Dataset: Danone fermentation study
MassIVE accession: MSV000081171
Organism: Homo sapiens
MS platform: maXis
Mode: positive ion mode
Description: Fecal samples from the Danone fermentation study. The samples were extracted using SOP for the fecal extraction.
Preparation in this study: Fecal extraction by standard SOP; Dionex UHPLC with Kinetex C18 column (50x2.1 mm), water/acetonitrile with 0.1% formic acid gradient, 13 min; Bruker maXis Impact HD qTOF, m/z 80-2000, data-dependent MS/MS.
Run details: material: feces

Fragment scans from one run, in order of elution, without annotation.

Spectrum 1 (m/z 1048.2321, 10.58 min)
1048.231; 9999
1046.707; 1133
1045.749; 976
1046.255; 973
1045.256; 917
679.460; 438
795.545; 298
621.421; 284
853.581; 248
563.374; 246
737.501; 238
87.045; 187
969.671; 166
970.667; 161
1023.705; 160
1044.219; 155
117.091; 133
796.547; 126
912.636; 123
389.251; 122
505.341; 115
738.505; 114
447.296; 104
186.122; 101
1046.156; 101
331.228; 86
1045.638; 84
99.080; 83
445.275; 83
1045.590; 82
797.549; 76
157.122; 75
81.024; 74
854.592; 74
851.576; 73
329.191; 72

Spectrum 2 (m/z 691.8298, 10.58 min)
688.145; 9999
117.090; 9924
215.149; 8574
689.443; 7821
689.500; 6620
157.113; 6166
115.073; 5491
233.174; 5264
259.853; 5114
563.370; 4962
87.040; 4887
447.289; 4436
302.193; 4287
690.328; 4212
101.099; 4135
166.125; 4135
621.416; 3985
505.347; 3761
411.749; 3609
234.177; 3385
229.196; 3310
689.585; 3310
337.114; 3232
244.172; 3158
185.118; 3083
175.131; 2932
404.276; 2932
529.131; 2932
410.179; 2857
206.143; 2783
559.513; 2632
659.431; 2632

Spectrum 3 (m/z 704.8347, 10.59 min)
704.836; 9999
305.872; 3039
365.136; 3025
505.336; 2925
438.289; 2634
117.091; 2317
679.461; 2291
99.081; 2131
621.416; 2024
467.311; 2015
447.294; 1950
244.163; 1908
496.332; 1855
525.353; 1800
215.146; 1782
554.376; 1774
409.268; 1722
563.376; 1719
273.189; 1661
157.122; 1638
306.203; 1634
699.491; 1617
233.175; 1609
175.133; 1498
699.159; 1489
680.465; 1449
409.770; 1426
267.179; 1373
380.249; 1371
247.830; 1333
698.824; 1297
331.213; 1260

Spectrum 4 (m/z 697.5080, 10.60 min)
438.288; 9999
447.294; 8197
117.091; 8124
409.270; 7363
247.832; 7236
267.178; 6884
467.310; 6513
505.333; 6215
679.450; 6215
81.031; 5805
496.334; 5639
621.419; 4545
563.376; 4099
233.173; 4082
389.251; 4045
380.246; 4006
215.142; 3767
244.163; 3691
305.872; 3581
175.132; 3357
438.795; 3340
157.120; 3227
197.115; 3025
325.219; 3025
409.775; 2949
467.814; 2839
583.399; 2839
286.860; 2783
525.856; 2783
313.202; 2763
694.985; 2763
157.102; 2746
101.095; 2541
99.081; 2522
186.124; 2430
695.228; 2430

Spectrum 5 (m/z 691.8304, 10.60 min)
87.045; 9999
688.151; 8432
186.127; 8377
689.450; 8065
175.133; 6388
215.147; 6284
337.103; 6180
505.337; 6125
166.124; 6076
108.085; 5813
117.091; 5758
273.188; 5287
447.299; 5238
157.103; 4504
621.422; 3822
688.456; 3509
81.031; 2983
312.207; 2983
689.579; 2879
559.512; 2827
233.177; 2567
456.332; 2513
644.434; 2408
231.154; 2252
389.271; 2252
467.319; 2252
667.470; 2252
679.476; 2252
349.256; 2200
363.918; 2200
409.283; 2146
99.076; 2094
454.962; 2094
503.318; 2094
331.243; 2042
593.359; 2042

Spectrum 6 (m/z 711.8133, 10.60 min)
711.812; 9999
708.160; 8622
707.826; 6015
366.141; 5615
365.132; 5214
708.506; 4641
707.502; 3037
317.209; 2778
709.514; 2722
709.476; 1977
367.141; 1920
403.247; 1833
389.256; 1461
707.154; 1433
621.405; 1346
635.422; 1346
708.798; 1346
709.010; 1318
679.474; 1289
226.953; 1232
448.298; 1175
709.994; 1175
687.149; 1146
99.081; 1117
388.239; 1089
463.280; 1089
415.202; 1060

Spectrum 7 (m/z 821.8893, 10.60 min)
821.896; 9999
820.236; 5191
802.897; 4705
803.222; 2981
819.905; 2424
803.898; 2125
803.560; 1982
706.831; 1269
87.044; 1212
803.271; 1113
806.203; 913
819.075; 898
706.486; 884
258.166; 799
818.579; 770
685.448; 742
818.699; 742
273.171; 713
804.229; 713
706.150; 670
187.039; 613
819.594; 585
734.647; 570
795.739; 570
337.109; 556
817.693; 556
305.873; 542
820.153; 542

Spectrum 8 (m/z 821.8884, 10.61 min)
821.888; 9999
803.218; 3105
803.560; 2702
820.236; 2627
802.879; 2561
819.892; 1897
803.894; 1318
706.149; 1200
87.044; 1150
706.825; 1100
818.247; 898
818.086; 831
685.429; 798
706.491; 764
337.097; 713
819.586; 604
819.543; 478
818.657; 462
229.139; 453
354.234; 445
818.563; 420
437.288; 386
820.322; 378
804.572; 361
787.026; 353
257.162; 344
530.364; 344
707.144; 344
786.532; 344
817.599; 336
707.496; 327

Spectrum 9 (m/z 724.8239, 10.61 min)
685.438; 9999
706.149; 8886
706.482; 8505
706.816; 6108
686.443; 3742
724.825; 3127
687.437; 890
707.149; 806
705.924; 732
722.512; 710
706.365; 647
721.503; 626
720.972; 615
337.112; 604
563.378; 572
87.043; 562
475.294; 562
707.488; 562
387.242; 541
721.809; 530
206.146; 520
328.215; 488
663.454; 488
99.080; 477
698.105; 477
587.533; 456
305.868; 445
503.309; 445
691.423; 445

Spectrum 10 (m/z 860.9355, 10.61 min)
860.934; 9999
857.668; 3464
803.221; 2913
858.674; 2375
803.562; 2274
859.281; 2020
802.883; 1533
706.495; 1371
803.887; 1290
706.151; 1239
859.069; 1015
804.120; 792
325.216; 751
804.210; 680
525.358; 660
728.981; 650
496.831; 640
583.380; 619
803.116; 619
857.066; 609
563.368; 579
848.825; 579
409.270; 548
612.407; 538
99.081; 528
858.505; 528
857.220; 518
857.611; 518
258.166; 508
857.526; 508
365.066; 498
642.469; 498
858.590; 467

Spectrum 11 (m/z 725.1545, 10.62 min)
706.151; 9999
685.434; 9716
706.479; 8861
725.158; 5961
706.821; 4021
686.439; 3156
707.154; 2676
723.503; 2095
707.492; 1307
87.045; 1116
722.506; 879
687.447; 810
723.600; 780
721.497; 742
233.174; 657
175.129; 650
723.173; 635
663.453; 619
261.172; 596
705.787; 596
81.031; 558
705.479; 535
706.064; 489
186.117; 482
438.279; 466
273.186; 451

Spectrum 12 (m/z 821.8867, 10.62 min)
821.885; 9999
802.891; 3789
803.221; 3579
706.818; 2646
820.246; 2336
706.496; 2041
819.906; 1852
818.563; 1799
803.569; 1782
803.902; 1696
818.240; 1609
706.145; 1470
81.031; 1384
819.583; 1159
804.273; 1055
804.215; 1038
806.142; 1021
87.043; 934
791.214; 917
751.095; 900
818.081; 882
820.330; 882
337.102; 848
818.664; 830
332.084; 796
817.870; 796
707.536; 779
216.167; 761
365.139; 726
764.492; 726
817.129; 709
819.048; 709

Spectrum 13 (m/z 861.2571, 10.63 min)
861.260; 9999
803.217; 3025
857.669; 2710
859.603; 2600
858.677; 1992
802.891; 1963
803.563; 1670
859.277; 1670
803.887; 1289
859.719; 1055
858.607; 659
409.266; 586
706.496; 542
331.218; 535
641.431; 520
803.750; 483
706.144; 476
467.804; 461
853.591; 439
337.099; 425
858.074; 410
857.611; 403
669.947; 395
857.453; 395
99.075; 366
467.785; 359
793.832; 352
858.898; 344
796.550; 337
115.076; 330
545.378; 330
762.798; 330
841.915; 330
794.973; 322
820.867; 322
505.334; 315

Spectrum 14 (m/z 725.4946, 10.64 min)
706.488; 9999
706.151; 9647
725.494; 6469
685.439; 5810
706.822; 4604
686.435; 3195
707.155; 2020
723.175; 1749
723.504; 1127
707.487; 1056
87.044; 780
723.863; 726
722.509; 688
687.447; 558
337.103; 493
313.207; 428
723.822; 401
706.583; 395
257.163; 384
233.178; 379
706.035; 341
561.372; 330
607.390; 325
159.135; 314
706.393; 309

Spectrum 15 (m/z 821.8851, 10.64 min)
821.888; 9999
820.238; 4104
803.224; 3222
802.883; 2851
803.560; 2551
706.160; 1878
87.043; 1174
819.889; 1174
706.492; 1052
706.825; 872
200.120; 772
803.886; 727
229.140; 649
785.517; 649
115.071; 582
389.251; 514
175.136; 492
818.914; 492
819.571; 492
287.187; 481
797.547; 470
679.470; 459
417.251; 447
799.542; 447
740.083; 436
335.225; 425
481.300; 425

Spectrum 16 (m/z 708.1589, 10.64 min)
706.488; 9999
706.153; 8017

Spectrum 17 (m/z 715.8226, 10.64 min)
715.819; 9999
713.160; 4388
714.168; 4294
712.141; 3356
87.045; 2853
713.837; 2697
712.475; 2321
713.485; 2226
713.980; 2132
403.253; 2069
713.600; 2069
350.214; 1662
563.379; 1630
317.210; 1599
640.921; 1536
244.164; 1474
408.262; 1380
678.460; 1349
711.802; 1349
466.314; 1254
258.162; 1223
587.422; 1223
679.478; 1223
467.307; 1192
274.197; 1160
285.856; 1160
320.696; 1160
379.741; 1160
430.285; 1128

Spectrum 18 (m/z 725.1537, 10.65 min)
725.157; 9999
706.153; 9460
706.487; 9052
685.436; 6671
706.818; 5515
686.438; 2684
707.147; 1795
723.494; 1279
707.490; 1180
723.165; 1097
687.439; 939
258.165; 889
117.091; 880
685.374; 739
313.197; 723
87.042; 689
175.133; 656
721.463; 631
722.506; 631
722.169; 565
115.074; 557
337.105; 523
324.882; 515
145.084; 449

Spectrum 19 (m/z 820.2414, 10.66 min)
802.892; 9999
816.561; 9423
706.156; 9219
816.056; 7501
87.045; 6511
99.080; 4531
101.072; 4167
115.075; 3698
706.490; 3541
409.271; 3229
818.084; 2967
803.882; 2865
587.552; 2708
818.026; 2500
818.608; 2447
145.088; 2292
777.546; 2292
263.170; 2187
707.468; 2187
803.197; 2187
337.101; 2134
798.751; 2083
816.675; 2083
429.971; 2031
670.038; 2031

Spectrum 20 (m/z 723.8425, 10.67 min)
685.436; 9999
706.152; 7485
706.484; 5488
721.487; 3476
686.438; 2512
87.041; 1374
706.811; 1230
81.031; 1097
663.478; 1097
337.106; 1005
175.133; 882
233.177; 882
99.082; 841
524.846; 779
235.164; 698
720.488; 698
258.155; 677
291.223; 656
101.070; 646
720.451; 626
383.276; 615
229.146; 605
715.706; 605

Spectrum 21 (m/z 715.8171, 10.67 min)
715.818; 9999
712.136; 2898
713.828; 2220
712.484; 1871
337.111; 1560
713.971; 1394
87.045; 1357
712.818; 1229
197.115; 1027
261.104; 1027
495.324; 1027
713.591; 1027
283.268; 1009
266.854; 936
475.288; 881
258.155; 807
186.132; 771
247.779; 771
291.217; 752
563.374; 752
81.033; 734
117.100; 715
157.127; 679
447.290; 679
276.846; 660
568.864; 660
347.867; 642
565.329; 642

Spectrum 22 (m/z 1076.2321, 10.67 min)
1076.232; 9999
1047.725; 3489
1048.740; 2584
1048.237; 2500
1074.261; 2096
1073.754; 1845
1073.255; 1794
1053.725; 1460
1052.718; 1208
1048.062; 922
87.043; 755
1049.247; 738
1025.711; 671
233.176; 654
734.433; 654
923.566; 621
1011.939; 553
1047.650; 553
803.903; 520
881.464; 520
145.091; 503
776.463; 503
706.485; 487
1047.844; 487
1073.387; 487
901.293; 470
1073.681; 470
1074.595; 470
707.158; 453
787.041; 453
516.470; 436
1046.731; 436
99.082; 419
171.099; 419
706.815; 419
1072.743; 419

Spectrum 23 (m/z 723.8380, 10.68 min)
685.432; 9999
706.152; 7924
686.441; 7026
706.488; 6142
723.833; 3095
81.031; 2330
87.044; 2220
721.512; 1930
706.820; 1626
720.487; 1505
117.090; 1323
99.078; 1299
233.177; 1225
687.454; 1116
721.832; 1044
325.223; 934
186.127; 922
175.134; 850
115.074; 813

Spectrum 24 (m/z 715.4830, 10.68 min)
715.484; 9999
712.135; 2195
712.474; 2106
713.478; 1468
711.818; 1362
343.893; 1221
337.109; 973
711.155; 956
713.727; 956
323.234; 920
713.569; 920
447.298; 885
713.662; 867
452.285; 850
583.389; 850
602.408; 832
117.090; 796
407.087; 796
713.536; 796
233.177; 779
305.875; 779
175.132; 708
359.916; 708
554.371; 708
682.811; 708
496.323; 690
365.130; 673
562.373; 673
712.568; 673
267.170; 637

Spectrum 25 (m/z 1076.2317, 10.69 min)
1076.226; 9999
1047.730; 2143
1048.224; 1586
1074.264; 1437
1073.745; 1329
1048.738; 1168
1073.280; 846
1053.238; 782
802.914; 654
1074.715; 600
203.127; 579
503.374; 579
215.159; 482
1027.708; 439
619.393; 407
621.438; 386
706.480; 375
707.183; 364
1048.088; 364
1052.743; 364
419.292; 354
966.230; 354
988.676; 354
689.339; 343
990.181; 343
89.048; 332
164.924; 332
1004.183; 332
824.570; 322
854.623; 322
793.523; 311
919.920; 311
251.135; 300
378.990; 300
723.024; 300
800.045; 300

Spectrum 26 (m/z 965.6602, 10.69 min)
965.649; 9999
961.163; 3402
963.663; 2963
942.661; 2493
226.950; 2054
411.271; 2054
961.656; 1920
81.033; 1785
963.012; 1650
554.894; 1448
706.494; 1415
962.145; 1381
963.181; 1347
803.882; 1279
875.607; 1213
133.111; 1179
913.124; 1179
921.627; 1145
872.494; 1044
962.668; 1044
844.288; 1010
938.990; 977
121.101; 943
804.212; 943
826.587; 943
890.179; 943
611.502; 909
930.639; 909
936.711; 909
944.159; 909
615.419; 876
551.219; 842
847.251; 842
943.161; 842
963.095; 842

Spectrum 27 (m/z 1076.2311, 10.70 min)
1076.233; 9999
1047.733; 1669
1048.245; 1504
1073.737; 1437
1073.263; 1350
1074.263; 1051
1052.741; 829
1048.719; 771
1048.787; 723
1047.215; 627
976.777; 472
1054.216; 424
337.108; 386
87.043; 376
737.506; 376
1053.201; 366
1048.106; 357
561.362; 347
944.682; 347
969.665; 347
978.351; 337
1053.724; 337
366.158; 328
706.166; 318
910.581; 318
1050.250; 318
1049.242; 309
505.332; 299
707.484; 299
360.750; 289
215.146; 280
261.170; 280
689.463; 280
227.132; 270
735.429; 251
766.497; 251

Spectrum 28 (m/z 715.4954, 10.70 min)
711.803; 9999
712.466; 5073
713.492; 4466
713.836; 4011
121.028; 3653
533.336; 3552
403.258; 3451
582.373; 3198
711.586; 3198
713.578; 3198
695.224; 3044
87.043; 2994
429.291; 2943
505.328; 2842
712.143; 2792
353.901; 2741
711.474; 2690
712.989; 2690
287.183; 2640
99.080; 2334
713.944; 2334
707.457; 2284
283.258; 2233
501.530; 2233
661.447; 2233
713.147; 2183
625.416; 2082
117.088; 2031
700.850; 2031

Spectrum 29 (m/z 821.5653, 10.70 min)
821.557; 9999
819.897; 3151
803.242; 2669
802.889; 2002
803.559; 1841
87.044; 1384
803.889; 1372
819.567; 1150
706.486; 939
115.076; 865
99.083; 803
706.157; 766
818.556; 729
305.875; 680
818.606; 680
545.380; 643
394.239; 618
817.623; 581
818.217; 569
530.853; 556
467.322; 532
819.490; 532
320.813; 519
706.815; 519
806.208; 519
819.813; 519

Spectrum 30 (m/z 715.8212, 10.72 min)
715.820; 9999
712.441; 2384
283.266; 2254
713.500; 2150
115.076; 1864
99.080; 1683
437.795; 1580
247.154; 1398
287.188; 1347
385.242; 1347
466.810; 1295
524.856; 1269
157.104; 1243
337.107; 1192
417.247; 1165
561.358; 1139
175.132; 1088
233.138; 1088
354.229; 1088
622.430; 1062
87.043; 1036
524.384; 1036
588.403; 1036
714.167; 1036
516.516; 984
703.507; 984
712.631; 959

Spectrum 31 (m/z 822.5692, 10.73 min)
822.565; 9999
820.567; 4722
803.561; 3438
803.219; 3197
820.247; 2361
803.899; 1768
802.873; 1755
819.899; 1356
87.044; 1319
820.920; 1259
706.153; 1222
821.069; 956
820.867; 932
385.243; 884
797.558; 872
117.088; 751
203.132; 726
157.121; 714
258.165; 702
789.584; 617
701.432; 605
786.050; 605
803.073; 593
99.080; 569
820.653; 545
677.441; 533
611.428; 520
647.400; 520
466.310; 484

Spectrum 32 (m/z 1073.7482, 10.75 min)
1073.754; 9999
87.045; 5292
1053.726; 2917
115.075; 2707
399.241; 2125
1071.782; 2084
1053.233; 1875
175.136; 1833
159.137; 1792
997.638; 1750
967.665; 1666
1071.239; 1666
313.199; 1542
725.820; 1542
189.889; 1500
706.491; 1500
1052.709; 1500
621.416; 1459
1058.976; 1459
1068.856; 1459
1071.150; 1459
117.090; 1417
215.153; 1417
952.595; 1374
1065.668; 1374
737.485; 1291
203.127; 1250
181.104; 1208
200.119; 1208
679.463; 1208
913.425; 1208
960.986; 1208
445.268; 1166
863.570; 1166

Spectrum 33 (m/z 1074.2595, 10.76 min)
1074.257; 9999
87.042; 4523
117.091; 3799
175.135; 3482
802.880; 3167
1023.699; 3167
1071.275; 3076
1053.203; 2443
1053.244; 2352
706.483; 2308
1072.275; 2217
233.176; 2081
341.190; 2035
737.500; 1991
389.252; 1854
990.961; 1810
288.222; 1764
449.302; 1764
1070.749; 1673
587.863; 1629
909.602; 1629
387.239; 1583
938.649; 1538
1052.709; 1538
1053.739; 1538
1069.001; 1538
725.803; 1492
772.213; 1492
923.663; 1492
1010.396; 1492
157.106; 1447
229.144; 1447
377.178; 1402

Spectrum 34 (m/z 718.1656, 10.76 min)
715.484; 9999
716.155; 8559
715.818; 8310
716.498; 4028
87.042; 3091
117.091; 2151
186.122; 1963
316.197; 1816
157.125; 1670
563.380; 1566
621.420; 1566
553.384; 1503
175.127; 1482
409.768; 1482
467.310; 1461
505.323; 1440
283.255; 1420
101.094; 1399
496.839; 1315
679.461; 1315
233.178; 1294
287.182; 1273
389.262; 1273
715.598; 1273
380.810; 1252
716.618; 1252
515.348; 1169
322.217; 1148
496.327; 1148
115.076; 1106
458.313; 1106
387.239; 1086
487.329; 1086
677.452; 1044
409.268; 1002
447.288; 981

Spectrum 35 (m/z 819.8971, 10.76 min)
816.069; 9999
819.900; 9999
816.555; 9504
815.555; 8870
803.241; 5776
818.255; 5492
99.080; 5281
554.379; 4858
87.046; 4718
81.031; 4084
775.531; 3942
706.479; 3873
816.678; 3873
766.503; 3803
806.885; 3592
817.204; 3592
182.126; 3520
685.783; 3520
531.419; 3380
496.330; 3308
815.893; 3308
817.958; 3308
402.954; 3238
818.076; 3238
467.815; 3169
817.054; 3097
545.361; 3027
211.100; 2888
467.310; 2888
431.260; 2816
665.521; 2816

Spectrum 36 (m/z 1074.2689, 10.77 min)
1074.265; 9999
87.044; 3296
1053.222; 3181
679.470; 2529
117.091; 2375
1047.737; 2069
175.129; 2031
969.669; 1954
1052.777; 1915
1070.762; 1763
417.243; 1723
621.421; 1609
1070.577; 1571
337.107; 1456
783.889; 1417
1068.700; 1417
1072.340; 1379
1072.500; 1379
1070.952; 1341
823.559; 1302
987.738; 1302
796.548; 1265
912.062; 1265
1071.708; 1265
197.121; 1226
730.874; 1226
1059.452; 1226
978.508; 1188
369.265; 1149
488.345; 1149
675.451; 1149
1071.275; 1149
1070.242; 1111

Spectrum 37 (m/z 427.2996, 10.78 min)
427.305; 9999
214.931; 1496
425.289; 852
226.945; 738
425.168; 720
425.210; 644
361.144; 568
379.219; 530
372.118; 511
90.979; 493
380.276; 493
183.060; 454
206.202; 417
357.994; 417
372.276; 417
383.256; 417
425.251; 417
359.260; 398
360.960; 398
359.222; 379
363.989; 379
424.462; 360
371.147; 341
190.905; 303
385.183; 303
414.459; 303
425.370; 303

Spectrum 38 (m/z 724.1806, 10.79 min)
685.437; 9999
724.175; 9521
87.046; 4958
721.496; 4494
117.091; 3564
554.366; 3017
447.297; 2968
99.082; 2768
686.436; 2571
267.180; 2405
679.462; 2355
81.030; 2289
305.873; 2189
438.283; 2106
525.342; 2040
505.341; 2023
720.501; 1957
409.765; 1874
286.859; 1858
325.220; 1841
706.143; 1824
409.272; 1791

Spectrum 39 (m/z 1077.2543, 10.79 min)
1077.253; 9999
1075.734; 6609
1074.259; 1687
87.045; 1248
1073.745; 1091
1048.236; 985
1075.261; 838
1074.773; 773
1053.220; 768
1073.241; 631
1052.731; 606
563.375; 409
911.628; 359
1048.735; 359
737.510; 318
1075.121; 298
1075.365; 288
1075.632; 288
1047.711; 278
621.426; 273
81.033; 263
853.591; 253
803.216; 242
619.408; 227
176.138; 212
951.687; 212
1009.171; 212

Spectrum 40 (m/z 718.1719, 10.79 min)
715.817; 9999
715.480; 7406
716.153; 5629
87.045; 3481
496.333; 2702
438.282; 2167
267.180; 2130
437.281; 2130
447.297; 2074
117.089; 2055
563.383; 1870
186.124; 1722
337.114; 1686
175.136; 1593
99.080; 1555
715.630; 1407
283.266; 1389
583.391; 1371
200.120; 1351
342.912; 1315
716.480; 1278
101.095; 1241
343.896; 1222
302.210; 1203
389.256; 1166
345.242; 1148
166.127; 1130
258.163; 1130
305.870; 1130
331.230; 1092
215.148; 1019
409.260; 1019
468.307; 1000
621.423; 1000
673.557; 1000
350.713; 981
